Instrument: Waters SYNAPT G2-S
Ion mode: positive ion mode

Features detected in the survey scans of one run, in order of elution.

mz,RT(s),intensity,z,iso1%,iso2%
154.0500,478,9.9e2,-,-,-
243.1696,478,8.9e2,-,-,-
181.1693,478,8.4e2,-,-,-
258.2782,478,8.3e2,-,-,-
761.2257,478,8.3e2,-,-,-
483.2185,478,8.2e2,-,-,-
226.1447,478,7.4e2,-,-,-
585.2931,478,6.6e2,-,-,-
331.2085,478,5.7e2,-,-,-
233.0629,483,7.2e3,-,-,-
344.0317,483,4.3e3,-,-,-
366.9008,483,2.7e3,-,-,-
212.1030,483,2.1e3,-,-,-
305.1240,483,1.9e3,-,-,-
837.8395,483,1.9e3,-,-,-
527.8715,483,1.3e3,-,-,-
799.8736,483,1.0e3,-,-,-
125.0711,483,7.5e2,-,-,-
265.1116,487,7.8e3,-,-,-
511.8997,487,5.2e3,-,-,-
658.8947,487,5.0e3,-,-,-
495.9252,487,4.9e3,-,-,-
674.8683,487,4.0e3,-,-,-
174.1127,487,3.6e3,-,-,-
203.9312,487,3.1e3,-,-,-
642.9208,487,2.8e3,-,-,-
284.3309,487,2.6e3,-,-,-
479.9520,487,2.3e3,-,-,-
385.2807,487,2.1e3,-,-,-
350.9267,487,2.1e3,-,-,-
513.8970,487,2.0e3,-,-,-
676.8631,487,1.8e3,-,-,-
497.9218,487,1.6e3,-,-,-
823.8617,487,1.6e3,-,-,-
319.1373,487,8.7e2,-,-,-
118.0655,492,7.7e3,-,-,-
261.0480,492,5.8e3,-,-,-
160.0970,492,5.8e3,-,-,-
332.9555,492,4.4e3,-,-,-
310.9647,492,3.9e3,-,-,-
473.9345,492,3.5e3,-,-,-
281.0497,492,3.1e3,-,-,-
636.9036,492,2.3e3,-,-,-
641.2889,492,2.1e3,-,-,-
242.1592,492,1.9e3,-,-,-
620.9317,492,1.8e3,-,-,-
457.9613,492,1.7e3,-,-,-
316.9819,492,1.3e3,-,-,-
652.8789,492,1.1e3,-,-,-
767.9259,492,1.1e3,-,-,-
723.9649,492,1.0e3,-,-,-
187.9569,492,9.8e2,-,-,-
475.9300,492,9.0e2,-,-,-
626.9483,492,8.4e2,-,-,-
134.1180,495,4.5e3,-,-,-
833.0103,495,4.0e3,-,-,-
848.9826,495,3.9e3,-,-,-
169.9860,495,3.5e3,-,-,-
609.2985,495,3.1e3,-,-,-
255.1450,495,2.4e3,-,-,-
489.9075,495,2.3e3,-,-,-
326.9414,495,2.1e3,-,-,-
598.9497,495,1.9e3,-,-,-
451.9551,495,1.8e3,-,-,-
845.5092,495,1.7e3,-,-,-
294.9986,495,1.5e3,-,-,-
387.2684,495,1.3e3,-,-,-
355.2634,495,1.2e3,-,-,-
685.2120,495,1.0e3,-,-,-
453.9507,495,8.5e2,-,-,-
163.9692,500,6.7e3,-,-,-
435.9800,500,4.1e3,-,-,-
812.0279,500,3.7e3,-,-,-
834.2374,500,3.4e3,1,57,-
112.1127,500,2.9e3,-,-,-
826.9976,500,2.7e3,-,-,-
170.1651,500,2.3e3,-,-,-
129.1390,500,2.1e3,-,-,-
283.1214,500,1.8e3,-,-,-
374.2299,500,1.7e3,-,-,-
124.0248,500,1.4e3,-,-,-
220.1168,500,1.3e3,-,-,-
273.0178,504,7.3e3,-,-,-
523.0451,504,7.1e3,-,-,-
308.2175,504,6.9e3,-,-,-
375.2226,504,6.9e3,-,-,-
148.0041,504,5.7e3,-,-,-
664.0296,504,5.6e3,-,-,-
791.0430,504,5.0e3,-,-,-
273.0045,504,3.2e3,-,-,-
686.0113,504,3.0e3,-,-,-
503.3163,504,2.7e3,-,-,-
411.1626,504,2.5e3,-,-,-
761.2160,504,2.1e3,-,-,-
796.9035,508,7.8e3,2,140,-
482.2003,508,6.9e3,-,-,-
795.0551,508,6.8e3,-,-,-
496.3378,508,6.7e3,1,33,-
421.1839,508,6.6e3,-,-,-
148.0970,508,6.4e3,-,-,-
269.1239,508,5.9e3,-,-,-
366.2124,508,5.8e3,-,-,-
294.1535,508,5.7e3,-,-,-
571.8350,508,5.6e3,2,53,-
212.1281,508,5.3e3,-,-,-
143.1182,508,4.6e3,-,-,-
341.1215,508,3.9e3,-,-,-
552.2417,508,3.6e3,-,-,-
452.1889,508,3.3e3,-,-,-
428.2856,508,3.1e3,-,-,-
123.0547,508,3.1e3,-,-,-
431.1302,508,3.0e3,-,-,-
505.7739,508,2.9e3,-,-,-
455.2835,508,2.9e3,-,-,-
815.8803,508,2.9e3,2,111,-
520.3364,508,2.8e3,-,-,-
512.2098,508,2.7e3,-,-,-
808.3952,508,2.6e3,-,-,-
524.3691,508,2.2e3,-,-,-
298.1863,508,1.6e3,-,-,-
522.3506,508,1.6e3,-,-,-
423.2339,513,5.1e3,-,-,-
448.2577,513,4.9e3,-,-,-
835.3713,513,4.8e3,1,55,-
819.3919,513,4.3e3,-,-,-
469.0471,513,4.2e3,-,-,-
553.2381,513,2.9e3,-,-,-
797.0516,513,2.7e3,-,-,-
158.0813,513,2.5e3,-,-,-
264.1227,513,2.2e3,-,-,-
309.1651,513,2.2e3,-,-,-
544.3360,513,2.1e3,-,-,-
419.1418,516,7.8e3,-,-,-
187.0783,516,7.2e3,-,-,-
184.0731,516,4.7e3,-,-,-
150.0582,516,4.4e3,-,-,-
292.1178,516,4.3e3,-,-,-
209.0914,516,4.2e3,-,-,-
359.2639,516,3.6e3,-,-,-
332.2167,516,1.7e3,-,-,-
225.1235,516,1.7e3,-,-,-
430.3007,521,7.8e3,-,-,-
291.0690,521,6.0e3,-,-,-
534.2942,521,5.8e3,-,-,-
204.0323,521,4.9e3,-,-,-
404.2851,521,4.8e3,-,-,-
429.1600,521,4.0e3,-,-,-
355.1573,521,3.2e3,-,-,-
282.1539,521,2.8e3,-,-,-
243.0954,521,2.5e3,-,-,-
162.0763,525,7.9e3,-,-,-
442.1684,525,7.0e3,-,-,-
198.1126,525,6.8e3,-,-,-
227.1132,525,6.5e3,-,-,-
201.0873,525,6.1e3,-,-,-
342.1384,525,5.6e3,-,-,-
183.0765,525,5.1e3,-,-,-
196.0963,525,4.4e3,-,-,-
518.3188,525,4.3e3,-,-,-
385.1116,525,4.3e3,-,-,-
468.1845,525,4.0e3,-,-,-
539.2211,525,3.4e3,-,-,-
173.0920,525,2.5e3,-,-,-
126.0551,525,2.4e3,-,-,-
506.2759,525,2.2e3,-,-,-
158.1289,530,7.0e3,-,-,-
764.3727,530,6.3e3,-,-,-
567.3833,530,6.3e3,-,-,-
130.0503,530,5.2e3,-,-,-
246.0966,530,4.8e3,-,-,-
240.2319,530,4.6e3,-,-,-
213.1234,530,4.2e3,-,-,-
217.1190,530,3.9e3,-,-,-
249.1334,530,3.8e3,-,-,-
192.1229,530,2.9e3,-,-,-
310.1751,530,2.7e3,-,-,-
611.1826,530,1.6e3,-,-,-
370.0999,534,4.8e3,-,-,-
312.1111,534,3.0e3,-,-,-
113.1077,534,2.9e3,-,-,-
236.0793,537,7.8e3,-,-,-
209.0381,537,6.3e3,-,-,-
166.9858,537,5.2e3,-,-,-
201.1174,537,3.8e3,-,-,-
400.0927,537,3.1e3,-,-,-
376.9768,537,2.8e3,-,-,-
167.0455,542,4.3e3,-,-,-
235.1189,542,2.8e3,-,-,-
230.2472,542,1.9e3,-,-,-
213.0869,542,1.5e3,-,-,-
209.1533,542,1.3e3,-,-,-
684.2003,546,7.5e3,1,70,58
283.1218,546,5.7e3,-,-,-
208.1695,546,5.0e3,-,-,-
239.1134,546,4.8e3,-,-,-
731.3925,546,4.5e3,3,181,-
633.2135,546,3.6e3,-,-,-
492.2576,546,3.5e3,-,-,-
355.0689,546,3.3e3,-,-,-
281.0507,546,2.7e3,-,-,-
